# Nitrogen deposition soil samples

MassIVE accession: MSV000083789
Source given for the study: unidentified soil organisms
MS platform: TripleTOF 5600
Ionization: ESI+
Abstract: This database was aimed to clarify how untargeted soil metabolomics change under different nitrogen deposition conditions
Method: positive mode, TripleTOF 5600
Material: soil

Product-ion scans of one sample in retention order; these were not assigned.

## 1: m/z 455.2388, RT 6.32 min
79.052   5
105.072   8
121.066   6
133.062   17
135.082   8
147.051   6
151.037   10
151.043   3
151.071   10
151.077   5
163.075   15
173.095   3
175.041   19
175.105   3
177.054   20
203.027   6
203.037   14
205.085   32
205.128   31
223.094   36
235.099   6
244.102   6
245.092   6
259.208   4
267.071   4
341.101   100
353.131   7
367.126   10
369.120   8
381.122   33
399.140   52
399.158   25
437.194   8

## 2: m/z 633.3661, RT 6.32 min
203.179   7
290.263   5
294.239   9
305.166   4
335.190   8
338.234   6
439.363   4
509.294   7
511.314   5
527.299   60
527.323   41
528.245   5
528.299   7
573.308   100
591.334   5
592.280   15
592.309   4

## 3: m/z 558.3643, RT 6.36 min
107.051   10
121.102   21
369.220   18
369.233   100
512.332   64

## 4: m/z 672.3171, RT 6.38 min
69.035   31
107.053   24
155.072   100
189.085   32
209.133   17
241.110   13
327.145   52
490.308   25
621.267   43
654.406   66

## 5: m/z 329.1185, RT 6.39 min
43.060   4
67.058   3
80.976   4
81.069   5
91.053   7
93.071   3
95.085   4
98.983   32
107.082   2
119.085   5
123.118   2
135.117   4
153.124   4
197.137   5
215.085   7
240.095   5
243.092   5
268.091   8
271.079   28
294.231   13
299.066   6
301.122   40
311.103   15
311.118   4
313.097   9
314.092   100
314.114   3

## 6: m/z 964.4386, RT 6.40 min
69.035   3
95.086   1
155.071   16
241.110   10
327.149   14
345.153   4
413.131   2
413.182   7
431.189   1
517.236   1
585.267   7
671.288   4
757.322   2
775.323   2
861.392   1
947.400   5
964.438   100

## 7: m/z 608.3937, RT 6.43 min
74.099   2
107.089   4
109.105   13
121.102   5
135.124   7
149.131   12
161.131   5
173.139   9
208.169   12
233.222   8
243.202   15
243.224   2
261.224   43
278.250   100
294.238   2
295.246   6
523.288   3
590.412   3
608.401   10

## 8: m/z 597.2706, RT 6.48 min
55.056   7
69.037   2
81.036   3
83.050   100
84.052   4
97.029   6
101.059   18
109.029   6
127.039   8
145.064   4
209.081   24
227.092   83
228.092   5
235.063   3
245.102   58
246.108   5
309.132   18
327.143   68
328.156   5
353.120   5
389.132   2
409.185   8
435.171   5
453.175   15
471.189   16
472.185   3
489.192   33
490.200   8
507.201   5
553.222   5
571.237   8

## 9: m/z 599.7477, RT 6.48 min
55.057   13
83.050   100
97.029   15
101.060   15
109.028   8
127.038   8
139.009   7
194.996   8
209.086   7
227.093   51
228.095   7
235.028   10
249.037   7
281.071   15
309.067   6
309.136   11
326.068   6
327.145   55
336.097   10
349.126   7
349.143   6
365.088   11
393.113   6
397.125   7
399.112   14
407.100   7
411.124   18
425.111   20
425.133   6
426.119   11
499.170   18
499.668   34
500.178   10
511.177   7
529.186   17
557.182   9

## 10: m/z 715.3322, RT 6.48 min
69.035   22
70.039   5
83.051   5
87.049   10
139.007   10
155.070   100
173.085   5
241.101   49
259.119   18
327.133   23
327.153   20
345.153   36
345.167   10
411.116   34
499.206   25
599.716   47
611.215   55
621.260   21
698.441   15
706.818   7

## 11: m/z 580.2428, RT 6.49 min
55.055   13
81.034   8
83.049   100
85.029   4
97.028   3
101.057   11
109.026   7
127.038   11
179.069   8
209.078   23
227.090   64
245.099   49
263.107   3
292.184   3
309.118   8
309.135   14
327.141   65
328.150   11
338.272   11
411.131   6
423.216   13

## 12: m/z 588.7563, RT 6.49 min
55.059   15
81.033   3
83.050   93
84.052   8
85.030   3
97.028   18
101.059   23
109.032   4
127.041   22
209.079   29
227.091   100
228.092   6
245.106   47
263.117   10
287.123   7
294.258   9
309.131   19
327.141   80
435.189   9
453.168   20
489.201   37
490.202   5

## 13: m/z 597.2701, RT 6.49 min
55.056   9
69.035   3
81.034   3
83.049   100
84.053   2
85.029   2
97.029   7
101.060   21
109.030   5
127.040   10
143.070   2
145.050   3
209.080   24
210.078   2
227.090   76
228.094   4
245.101   62
246.107   6
263.112   3
309.134   17
327.143   75
328.145   9
335.109   4
353.118   4
409.183   3
435.142   2
435.172   3
453.171   9
471.185   15
489.196   29
490.190   2
490.209   5
507.194   4
571.235   12

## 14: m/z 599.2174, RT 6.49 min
55.056   7
83.050   44
97.029   11
101.060   5
127.040   8
139.006   5
180.980   6
194.998   6
227.093   26
235.026   12
249.045   8
253.070   5
265.040   7
269.031   5
277.040   9
281.064   7
283.045   7
309.068   6
309.127   5
325.071   6
327.145   17
336.094   16
350.097   6
365.084   12
379.071   7
399.110   21
411.132   6
425.111   25
426.127   5
436.145   8
499.166   25
499.667   12
507.147   5
529.197   7
593.218   6
599.216   100

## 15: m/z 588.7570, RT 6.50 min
55.060   14
71.049   4
81.036   6
83.051   100
84.053   5
97.031   10
101.061   23
109.029   9
127.043   5
145.051   3
205.052   2
209.083   37
227.091   95
245.102   76
246.118   2
294.252   2
309.135   32
327.143   46
358.137   5
471.177   30
489.205   12
553.141   10

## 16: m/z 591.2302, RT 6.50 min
55.057   9
81.033   6
83.050   61
97.027   13
109.034   9
109.101   3
127.038   10
141.075   3
183.043   18
209.073   8
219.058   17
227.095   25
237.101   9
245.102   16
249.058   5
261.217   9
265.095   9
267.071   11
279.076   5
296.247   15
313.068   48
327.148   16
349.120   24
381.134   8
381.149   3
387.112   11
409.139   100
410.126   15
423.114   21
428.164   30
441.166   9
449.157   6
574.280   3
574.353   26
582.722   10
591.233   70

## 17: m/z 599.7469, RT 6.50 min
55.057   14
83.050   100
97.029   12
101.059   15
127.039   9
139.006   6
194.999   6
209.079   10
227.093   52
228.089   5
235.037   12
241.040   5
245.099   5
249.036   8
281.066   13
283.055   6
285.094   9
309.138   26
325.061   12
327.144   52
328.148   12
336.096   11
337.060   5
349.126   7
365.097   8
379.078   9
399.114   13
411.129   16
425.113   28
426.121   9
499.664   45
500.172   8
511.188   11
529.195   14
530.188   5
593.205   16

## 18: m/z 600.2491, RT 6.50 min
55.057   17
83.050   100
84.054   17
97.028   15
101.060   19
109.027   13
127.042   7
139.008   17
227.090   66
227.102   11
228.096   33
235.032   18
249.044   23
277.035   11
281.064   12
282.063   7
295.047   7
309.128   13
327.144   66
327.164   8
328.152   25
336.095   8
337.091   24
349.124   13
399.102   9
400.115   13
409.143   20
411.124   29
412.129   17
425.114   16
426.125   24
499.659   13
500.168   50
600.246   14

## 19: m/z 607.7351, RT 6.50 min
69.037   3
83.051   100
93.072   8
101.060   4
227.094   97
277.225   26
283.012   33
294.246   27
295.245   14
327.143   57
381.046   23
415.087   32

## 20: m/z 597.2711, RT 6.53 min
55.057   7
81.034   4
83.051   100
97.030   9
101.060   15
109.031   3
110.028   2
127.036   13
185.072   3
209.080   15
227.091   86
228.091   6
235.076   6
245.102   73
246.104   12
302.293   7
302.321   3
309.136   6
318.230   3
327.143   74
328.144   8
353.113   6
357.057   5
453.181   5
453.203   5
471.198   20
489.191   33
507.199   6
571.238   9

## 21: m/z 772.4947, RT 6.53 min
86.098   4
168.171   4
209.088   3
277.156   9
302.308   8
318.251   24
419.246   19
477.198   5
501.307   8
614.370   14
631.445   6
659.413   3
727.468   12
737.415   3
772.503   100

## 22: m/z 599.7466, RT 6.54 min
55.057   30
69.036   2
81.032   21
83.051   100
84.059   3
97.029   16
101.060   18
139.005   11
189.160   12
227.088   31
228.098   13
245.106   14
249.044   9
253.214   9
297.029   10
302.303   10
303.308   10
327.138   46
327.149   16
327.162   5
336.092   16
349.132   72
350.079   11
365.097   23
425.119   6
426.125   49
529.304   14

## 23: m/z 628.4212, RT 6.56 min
159.109   8
213.158   9
219.173   6
272.181   8
280.255   7
286.156   20
290.263   13
296.258   9
302.311   14
316.226   100
317.210   9
318.243   14
319.238   13
333.130   7
333.206   14
334.224   7
334.239   27
335.249   14
354.215   11
399.236   10
399.262   6
407.294   8
479.277   11
498.304   33
512.329   7
526.223   7
541.268   14
541.290   14
566.352   10
583.394   7
587.257   10
587.287   11
587.308   6
611.385   70
611.407   31
611.449   8

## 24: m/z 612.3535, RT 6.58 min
107.048   4
107.088   11
121.065   17
145.065   6
163.043   16
163.085   26
165.085   13
181.086   26
185.169   7
223.129   19
261.216   12
280.234   9
281.054   4
286.164   9
316.223   100
317.209   14
317.225   34
318.241   43
319.245   37
334.238   49
335.126   14
356.065   14
361.168   15
385.233   20
454.301   5

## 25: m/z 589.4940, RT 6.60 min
95.086   2
139.109   13
151.111   17
277.210   16
279.163   11
279.239   15
294.240   100
296.274   11
319.253   8
320.251   8
431.259   23
571.341   47
571.423   16

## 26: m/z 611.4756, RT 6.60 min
123.117   3
130.065   2
159.094   5
213.166   13
279.242   3
280.265   27
281.205   5
281.269   5
296.262   8
298.287   12
300.164   14
301.150   5
316.224   100
317.215   11
318.230   14
318.246   36
326.218   3
399.232   6
425.310   4
571.309   14
593.426   7

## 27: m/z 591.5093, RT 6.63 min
81.072   5
91.059   6
93.072   5
95.083   3
99.085   3
109.102   3
121.101   3
123.114   7
133.099   3
159.121   3
161.135   9
163.115   3
163.151   3
196.172   10
241.199   6
243.210   3
259.206   11
261.220   24
263.236   5
277.215   24
278.241   13
278.263   14
279.229   18
280.266   22
294.242   100
296.234   3
296.262   49
432.268   4
574.311   7

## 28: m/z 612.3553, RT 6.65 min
107.050   6
121.061   2
163.075   11
177.089   4
181.088   4
223.137   4
263.238   3
268.991   9
280.264   15
281.256   9
316.216   6
316.231   3
317.224   6
318.234   4
325.140   3
357.080   2
509.295   4
525.270   10
525.299   38
571.258   4
571.290   100
571.341   6
589.299   5
595.342   3
612.347   13

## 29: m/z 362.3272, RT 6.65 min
44.051   2
72.085   7
83.050   3
85.103   4
86.057   6
88.076   42
100.080   5
102.094   5
104.074   11
132.105   21
162.119   4
166.104   6
173.081   10
270.275   100
314.302   15
314.314   15
344.307   3
344.323   22
345.153   23

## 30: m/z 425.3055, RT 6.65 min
91.055   5
121.064   6
137.056   10
143.090   6
145.101   9
149.062   7
153.019   29
159.042   5
161.060   5
162.076   5
199.079   13
209.131   8
231.078   36
232.081   8
248.077   9
248.090   4
251.211   21
259.072   17
276.079   31
290.106   6
291.099   46
291.118   9
291.159   9
292.099   12
293.084   31
293.182   9
323.129   100
333.113   26
351.121   24
369.130   28

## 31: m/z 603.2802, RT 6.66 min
119.081   6
179.073   31
181.052   31
191.067   64
209.080   100
261.222   19
293.134   59
333.217   21
544.348   54

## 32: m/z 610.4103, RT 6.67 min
73.049   5
121.102   4
141.124   8
151.150   8
172.125   6
175.152   8
221.085   26
245.222   28
263.234   19
263.251   9
264.241   10
266.996   29
280.262   100
281.048   19
281.261   24
296.262   17
298.282   6
316.232   6
317.226   9
355.071   72
592.291   4

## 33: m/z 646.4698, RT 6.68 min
73.064   9
89.063   10
109.103   7
123.114   4
131.055   16
133.086   52
215.202   10
290.268   49
318.237   32
320.254   32
349.226   60
509.318   24
557.304   25
611.393   9
629.458   27
646.461   100

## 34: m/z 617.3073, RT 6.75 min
280.274   7
318.235   7
319.247   26
320.254   100
332.198   10
558.354   13
558.422   4
617.306   46

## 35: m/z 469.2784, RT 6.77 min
83.085   4
85.028   8
93.069   4
105.072   9
107.085   14
137.102   42
201.159   25
221.117   7
307.232   31
377.255   35
451.288   19
451.326   100

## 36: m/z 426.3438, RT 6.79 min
43.056   6
45.036   18
71.089   10
73.065   3
85.103   3
89.058   28
107.051   9
124.045   10
133.089   21
135.044   5
139.041   37
140.044   18
147.043   14
148.049   11
149.137   15
175.039   12
176.042   22
177.109   8
283.178   23
302.232   31
313.072   76
314.068   100
348.235   17
348.253   17
352.134   6
369.127   6
370.140   72
409.273   18
409.311   99

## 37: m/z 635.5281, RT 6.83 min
79.055   2
83.090   5
95.085   3
109.101   3
135.113   5
147.119   5
151.152   3
179.177   4
184.136   4
245.224   25
263.241   20
280.264   76
285.218   2
297.258   9
318.246   11
320.256   100
320.284   5
321.246   47
337.256   7
338.229   5
338.251   15
338.268   33
338.290   10

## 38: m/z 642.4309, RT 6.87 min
123.121   5
199.179   6
242.156   9
263.243   9
279.226   7
280.263   22
281.256   5
300.179   2
318.239   94
320.247   8
320.271   5
399.242   8
468.309   9
512.330   16
580.397   7
607.409   14
625.401   100

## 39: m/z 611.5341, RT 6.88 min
67.056   2
81.069   4
81.074   6
93.068   3
95.086   8
100.113   4
109.101   5
121.101   3
137.135   2
165.164   3
210.188   4
245.227   21
263.238   34
278.245   3
279.234   15
280.262   100
281.265   17
296.252   18
297.263   8
298.274   4
314.298   2
316.225   88
318.240   54
319.243   2
355.074   3
356.072   5
357.061   5
401.187   4

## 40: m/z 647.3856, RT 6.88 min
135.117   4
145.103   6
279.224   12
318.233   4
319.244   18
320.253   88
321.272   4
334.209   13
349.240   5
350.267   46
351.178   14
647.393   100
